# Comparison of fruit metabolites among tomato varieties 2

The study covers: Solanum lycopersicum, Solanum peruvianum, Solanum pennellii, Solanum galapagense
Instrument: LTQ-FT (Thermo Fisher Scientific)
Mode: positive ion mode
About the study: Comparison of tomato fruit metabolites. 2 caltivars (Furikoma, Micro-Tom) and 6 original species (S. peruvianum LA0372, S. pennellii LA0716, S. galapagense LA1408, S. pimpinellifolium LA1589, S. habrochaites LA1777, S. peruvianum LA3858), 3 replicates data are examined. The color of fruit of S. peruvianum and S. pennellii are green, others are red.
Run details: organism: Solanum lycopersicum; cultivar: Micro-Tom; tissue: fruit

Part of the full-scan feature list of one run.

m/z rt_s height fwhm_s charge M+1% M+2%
495.245 1232 2.3e4 5 - - -
561.762 1234 3.3e4 7 - - -
142.098 1236 6.9e4 24 - - -
373.139 1236 4.0e4 7 - - -
207.159 1238 1.1e4 32 - - -
490.355 1240 7.2e4 9 - - -
946.510 1240 4.3e4 7 - - -
619.211 1240 2.9e4 13 - - -
295.103 1240 2.2e4 13 - - -
841.357 1241 3.6e4 7 - - -
563.285 1241 2.3e4 13 - - -
1108.621 1241 1.6e4 13 - - -
457.149 1241 1.6e4 22 - - -
457.163 1241 8.9e3 11 - - -
239.212 1243 1.6e4 37 - - -
535.195 1245 5.4e4 9 - - -
142.098 1245 4.9e4 7 - - -
475.219 1245 1.4e4 18 - - -
541.282 1247 1.5e4 14 - - -
619.261 1248 2.2e4 7 - - -
143.118 1248 1.4e4 25 - - -
610.214 1248 1.1e4 59 - - -
810.883 1248 1.0e4 18 - - -
142.098 1250 6.9e4 20 - - -
379.039 1250 5.4e4 61 - - -
273.076 1250 4.2e4 9 - - -
266.233 1250 3.3e4 66 - - -
462.192 1250 2.4e4 13 - - -
294.264 1250 1.3e4 69 - - -
609.271 1252 5.4e4 22 1 40 -
435.123 1252 5.0e4 9 - - -
1118.729 1252 1.5e4 47 1 70 -
1123.683 1252 1.0e4 14 - - -
377.042 1254 5.7e4 69 - - -
469.355 1254 2.0e4 50 - - -
382.030 1254 1.0e4 20 - - -
610.296 1254 9.5e3 11 - - -
380.037 1254 8.6e3 43 - - -
570.285 1258 6.1e4 7 - - -
811.386 1258 8.9e3 29 - - -
595.299 1259 3.9e4 7 - - -
351.203 1259 3.7e4 9 - - -
207.159 1259 1.2e4 21 - - -
309.998 1259 1.0e4 9 - - -
473.203 1261 5.6e4 7 - - -
249.206 1261 2.7e4 9 - - -
142.098 1263 7.3e4 14 - - -
465.097 1263 3.7e4 7 - - -
909.843 1263 3.2e4 5 - - -
1212.829 1263 2.7e4 7 - - -
195.088 1263 1.1e4 26 - - -
1212.495 1265 3.3e4 7 - - -
217.040 1265 8.2e3 26 - - -
380.041 1265 7.8e3 33 - - -
143.118 1268 1.3e4 16 - - -
224.186 1271 1.5e4 24 - - -
236.181 1271 9.4e3 26 - - -
142.098 1273 6.2e4 11 - - -
249.206 1273 3.3e4 45 - - -
625.166 1273 1.6e4 8 - - -
1366.215 1275 6.7e4 8 - - -
1023.909 1275 6.1e4 8 - - -
569.188 1275 5.3e4 8 - - -
1364.878 1275 3.6e4 8 3 229 -
306.171 1275 2.5e4 12 - - -
265.144 1275 2.2e4 14 - - -
252.087 1277 3.1e4 8 - - -
612.209 1277 9.5e3 14 - - -
1347.654 1277 9.1e3 13 - - -
568.798 1279 6.7e4 6 - - -
1136.590 1279 6.1e4 8 - - -
680.439 1279 6.0e4 6 - - -
1327.623 1279 2.9e4 14 1 65 -
810.398 1279 2.0e4 17 - - -
811.439 1279 7.7e3 23 - - -
143.118 1281 1.2e4 16 - - -
610.296 1281 7.9e3 13 - - -
142.098 1283 7.3e4 6 - - -
427.197 1283 6.1e4 8 - - -
457.156 1283 3.0e4 21 - - -
871.472 1283 2.4e4 10 - - -
595.386 1283 2.2e4 8 - - -
619.209 1283 1.8e4 16 - - -
379.035 1283 9.7e3 92 - - -
457.150 1283 7.7e3 11 - - -
441.104 1285 3.1e4 8 - - -
1329.579 1285 2.1e4 8 - - -
294.264 1285 1.6e4 21 - - -
967.314 1287 5.4e4 6 - - -
873.489 1287 3.1e4 10 - - -
524.771 1287 1.4e4 16 - - -
810.369 1287 1.0e4 13 - - -
594.401 1289 6.4e4 7 - - -
266.233 1289 3.1e4 34 - - -
521.130 1289 2.1e4 13 - - -
1048.535 1289 1.8e4 20 1 58 -
592.385 1289 1.4e4 18 - - -
1197.594 1291 4.4e4 7 - - -
143.118 1291 1.4e4 37 - - -
142.098 1293 7.3e4 28 1 8 -
245.132 1293 7.2e4 7 - - -
551.095 1293 3.1e4 7 - - -
517.135 1293 3.1e4 9 - - -
204.103 1293 2.0e4 10 - - -
541.265 1293 1.7e4 24 - - -
597.182 1294 4.3e4 9 - - -
1101.700 1294 3.6e4 67 - - -
818.414 1294 1.4e4 59 - - -
610.296 1294 1.2e4 22 - - -
319.139 1296 2.1e4 9 - - -
415.160 1298 2.2e4 7 - - -
475.218 1298 1.9e4 15 - - -
695.294 1300 5.0e4 9 - - -
841.332 1300 8.3e3 11 - - -
919.252 1301 5.2e4 8 - - -
841.352 1301 4.7e4 9 - - -
266.233 1301 3.1e4 40 - - -
224.185 1301 1.4e4 24 - - -
379.040 1303 4.8e4 15 - - -
1322.860 1303 4.3e4 6 - - -
516.238 1303 1.7e4 13 - - -
476.206 1303 1.3e4 12 - - -
195.088 1303 1.0e4 24 - - -
610.213 1303 8.7e3 36 - - -
540.939 1303 7.0e3 28 - - -
324.208 1305 9.1e3 57 - - -
198.185 1307 1.7e4 38 - - -
609.270 1309 6.6e4 66 1 33 -
609.292 1309 2.5e4 57 - - -
382.030 1309 1.2e4 47 - - -
1010.655 1311 7.4e4 7 - - -
1346.202 1311 6.0e4 7 3 132 -
1009.652 1311 3.6e4 7 - - -
811.920 1311 2.5e4 66 - - -
1011.155 1311 2.3e4 7 - - -
541.282 1311 1.8e4 29 - - -
810.436 1311 1.0e4 27 - - -
217.040 1311 5.4e3 12 - - -
781.331 1313 5.1e4 7 - - -
540.603 1313 9.0e3 41 - - -
810.398 1315 2.5e4 52 2 91 -
1119.729 1315 1.8e4 45 - - -
290.142 1315 9.0e3 30 - - -
294.264 1316 1.3e4 39 - - -
378.046 1316 9.8e3 15 - - -
1033.490 1316 8.0e3 7 - - -
554.151 1318 2.5e4 7 - - -
933.269 1320 5.7e4 7 - - -
1064.568 1321 7.4e4 7 - - -
532.787 1321 5.2e4 5 - - -
473.203 1321 2.8e4 7 - - -
433.108 1321 2.3e4 7 - - -
239.212 1321 1.5e4 67 - - -
247.191 1321 1.3e4 7 - - -
199.030 1321 1.2e4 113 - - -
377.042 1323 5.2e4 14 - - -
636.399 1323 2.2e4 7 - - -
810.381 1323 1.4e4 24 2 60 -
811.401 1323 1.0e4 15 - - -
1035.539 1325 1.5e4 12 - - -
207.159 1325 1.2e4 51 - - -
236.184 1327 5.0e4 31 - - -
266.233 1327 3.1e4 13 - - -
291.098 1328 4.9e4 9 - - -
540.947 1328 4.5e4 36 - - -
449.108 1328 3.5e4 7 - - -
810.937 1330 1.1e4 7 - - -
539.626 1332 1.2e4 21 - - -
143.118 1332 1.2e4 17 - - -
142.098 1334 7.4e4 13 - - -
451.125 1334 4.4e4 16 - - -
295.103 1334 2.4e4 7 - - -
235.189 1334 7.1e3 15 - - -
740.464 1335 6.8e4 9 - - -
619.212 1335 4.5e4 9 - - -
528.774 1335 4.0e4 11 - - -
457.150 1335 3.3e4 7 - - -
548.310 1335 3.0e4 7 - - -
539.618 1335 2.3e4 17 - - -
325.114 1335 1.9e4 7 - - -
818.915 1335 1.7e4 23 - - -
309.999 1337 1.6e4 12 - - -
540.939 1337 7.7e3 21 - - -
377.042 1342 4.5e4 8 - - -
273.076 1342 2.3e4 7 - - -
610.214 1342 9.1e3 46 - - -
236.184 1344 4.7e4 23 - - -
475.220 1344 2.8e4 7 - - -
198.185 1344 2.1e4 27 - - -
777.161 1346 7.4e4 7 - - -
776.960 1346 6.7e4 9 - - -
785.566 1346 6.6e4 7 - - -
777.360 1346 5.2e4 7 - - -
970.949 1346 5.0e4 16 - - -
785.966 1346 4.6e4 9 - - -
970.699 1346 4.2e4 7 2 189 -
981.960 1346 4.1e4 9 - - -
786.168 1346 4.0e4 7 - - -
1065.227 1346 3.1e4 10 - - -
266.233 1346 2.8e4 10 - - -
